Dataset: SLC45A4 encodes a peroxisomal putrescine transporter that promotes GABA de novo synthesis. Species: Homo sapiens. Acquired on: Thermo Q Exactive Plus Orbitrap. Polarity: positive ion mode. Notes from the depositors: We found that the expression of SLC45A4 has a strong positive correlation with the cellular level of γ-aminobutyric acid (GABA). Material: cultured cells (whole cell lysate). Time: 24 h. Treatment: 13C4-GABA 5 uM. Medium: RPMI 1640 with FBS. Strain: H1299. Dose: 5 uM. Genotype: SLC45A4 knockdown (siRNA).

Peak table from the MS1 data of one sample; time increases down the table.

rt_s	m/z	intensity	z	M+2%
93	377.006	4.2e4	-	-
93	187.945	3.8e4	-	-
93	356.939	3.3e4	-	-
93	342.034	1.4e5	1	-
93	116.986	1.1e5	-	-
93	100.087	9.8e4	-	-
93	296.957	9.7e4	-	-
93	240.986	6.6e4	-	-
93	406.989	4.7e4	-	-
93	208.013	3.7e4	-	-
94	323.991	7.4e4	-	-
94	398.975	5.1e4	-	-
94	257.967	3.6e4	-	-
94	458.996	3.5e4	-	-
94	302.195	3.4e4	-	-
94	90.092	1.1e5	-	-
94	182.992	4.9e4	-	-
94	84.045	4.4e4	-	-
94	273.189	4.2e4	-	-
94	181.993	4.1e4	-	-
94	95.078	1.3e5	-	-
94	89.108	6.5e4	-	-
95	280.979	6.2e4	-	-
95	214.953	5.8e4	-	-
95	202.180	5.7e4	-	-
95	206.146	5.6e4	-	-
95	223.002	5.0e4	-	-
95	166.107	4.2e4	-	-
95	143.018	3.4e4	-	-
95	226.073	1.3e5	-	-
95	325.019	1.0e5	-	-
95	126.022	8.5e4	-	-
95	123.085	6.8e4	-	-
95	87.092	6.5e4	-	-
96	167.055	1.1e5	-	-
96	342.975	6.7e4	-	-
96	180.995	7.3e4	-	-
96	103.956	5.7e4	-	-
96	204.945	4.0e4	-	-
96	112.095	3.6e4	-	-
96	146.117	2.2e5	-	-
96	223.173	3.5e4	-	-
96	344.227	3.2e4	-	-
97	141.983	5.1e4	-	-
97	299.995	3.6e4	-	-
97	120.102	3.2e4	-	-
97	202.056	2.2e5	-	-
97	118.086	1.7e5	-	-
97	337.983	1.0e5	-	-
97	164.007	9.1e4	-	-
97	152.100	3.7e4	-	-
97	248.170	3.3e4	-	-
97	191.018	3.9e4	-	-
97	357.987	3.8e4	-	-
98	102.055	5.5e4	-	-
98	138.968	4.9e4	-	-
98	273.189	3.9e4	-	-
98	145.097	3.5e4	-	-
98	115.123	6.7e4	-	-
98	72.081	5.1e4	-	-
98	179.035	8.2e4	-	-
98	252.939	6.7e4	-	-
98	812.609	3.4e4	-	-
99	87.056	7.1e4	-	-
99	126.091	4.4e4	-	-
99	140.126	4.3e4	-	-
99	147.984	4.1e4	-	-
99	424.963	3.5e4	-	-
99	162.008	2.0e5	-	-
99	159.970	7.7e4	-	-
99	250.941	7.5e4	-	-
99	436.965	4.0e4	-	-
99	223.002	3.6e4	-	-
99	83.050	3.3e4	-	-
100	120.987	5.6e4	-	-
100	179.995	1.3e5	-	-
100	220.971	6.5e4	-	-
100	132.102	6.4e4	-	-
100	313.985	5.3e4	-	-
100	164.967	5.2e4	-	-
100	181.993	4.2e4	-	-
100	284.206	4.0e4	-	-
100	354.962	9.3e4	-	-
100	98.072	3.4e4	-	-
100	301.949	3.2e4	-	-
101	320.958	6.7e4	-	-
101	172.028	5.6e4	-	-
101	321.957	4.0e4	-	-
101	223.173	3.8e4	-	-
101	202.000	6.6e4	-	-
101	149.013	6.0e4	-	-
101	111.117	4.8e4	-	-
101	355.012	4.6e4	-	-
101	812.612	4.2e4	-	-
101	120.056	3.3e4	-	-
102	233.914	1.6e5	-	-
102	235.913	1.4e5	-	-
102	162.969	1.1e5	-	-
102	215.223	5.5e4	-	-
102	186.112	4.2e4	-	-
102	200.128	3.9e4	-	-
102	746.602	3.6e4	-	-
102	243.178	3.5e4	-	-
102	253.086	3.7e4	-	-
102	373.175	3.5e4	-	-
103	181.106	3.6e4	-	-
103	133.086	3.4e4	-	-
103	145.985	8.3e4	-	-
103	254.996	5.2e4	-	-
103	163.001	3.9e4	-	-
103	780.550	3.8e4	-	-
103	287.220	3.5e4	-	-
103	111.039	3.5e4	-	-
104	774.598	4.3e4	-	-
104	747.570	3.2e4	-	-
104	168.102	3.1e4	-	-
104	398.761	4.5e4	-	-
104	836.613	4.2e4	-	-
105	806.566	3.9e4	-	-
105	335.181	3.9e4	-	-
105	97.076	3.9e4	-	-
105	768.550	3.7e4	-	-
105	772.582	3.6e4	-	-
105	401.206	8.4e4	-	-
105	99.092	4.0e4	-	-
105	744.551	3.6e4	-	-
105	98.072	3.2e4	-	-
107	198.055	3.9e4	-	-
107	84.064	3.5e4	-	-
108	239.018	8.8e4	-	-
108	141.138	3.6e4	-	-
108	90.977	3.4e4	-	-
108	178.035	3.5e4	-	-
108	298.986	3.3e4	-	-
108	342.238	3.1e4	-	-
109	286.248	3.8e4	-	-
109	342.960	3.3e4	-	-
110	183.149	4.4e4	-	-
110	180.138	3.3e4	-	-
112	180.995	5.5e4	-	-
112	201.002	4.0e4	-	-
112	273.189	3.2e4	-	-
113	286.948	3.3e4	-	-
114	341.941	5.2e4	-	-
114	373.175	3.5e4	-	-
114	247.968	4.4e4	-	-
115	245.971	6.8e4	-	-
116	243.178	3.2e4	-	-
116	207.993	9.7e4	-	-
117	327.007	1.1e5	-	-
117	211.096	6.7e4	-	-
117	341.991	6.3e4	-	-
117	247.154	3.6e4	-	-
118	382.968	8.2e4	-	-
118	120.056	3.7e4	-	-
118	331.002	3.4e4	-	-
119	205.993	2.3e5	-	-
119	158.096	5.0e4	-	-
119	243.083	4.1e4	-	-
120	223.096	3.3e4	-	-
120	224.979	2.3e5	-	-
120	262.113	5.6e4	-	-
120	128.107	5.1e4	-	-
120	268.930	4.1e4	-	-
120	338.107	3.5e4	-	-
120	265.955	1.6e5	-	-
120	157.133	5.7e4	-	-
120	213.159	5.4e4	-	-
120	229.068	4.3e4	-	-
120	385.942	4.0e4	-	-
121	266.006	5.2e4	-	-
121	250.177	4.9e4	-	-
121	257.099	3.7e4	-	-
121	292.284	4.1e4	-	-
121	227.183	3.5e4	-	-
121	234.133	1.6e5	-	-
121	247.226	1.0e5	-	-
121	251.046	5.2e4	-	-
121	168.138	5.1e4	-	-
121	155.106	3.7e4	-	-
121	532.160	3.6e4	-	-
121	202.144	3.5e4	-	-
121	181.133	3.5e4	-	-
121	207.124	3.3e4	-	-
122	264.253	1.2e5	-	-
122	117.091	1.1e5	-	-
122	194.147	8.7e4	-	-
122	338.341	6.7e4	-	-
122	268.980	6.0e4	-	-
122	363.171	3.5e4	-	-
122	188.128	3.4e4	-	-
122	350.326	3.2e4	-	-
122	107.967	2.1e5	-	-
122	315.122	1.6e5	-	-
122	233.078	1.4e5	-	-
122	344.157	1.0e5	-	-
122	259.154	9.7e4	-	-
122	419.315	8.3e4	-	-
122	122.547	7.8e4	-	-
122	252.180	7.3e4	-	-
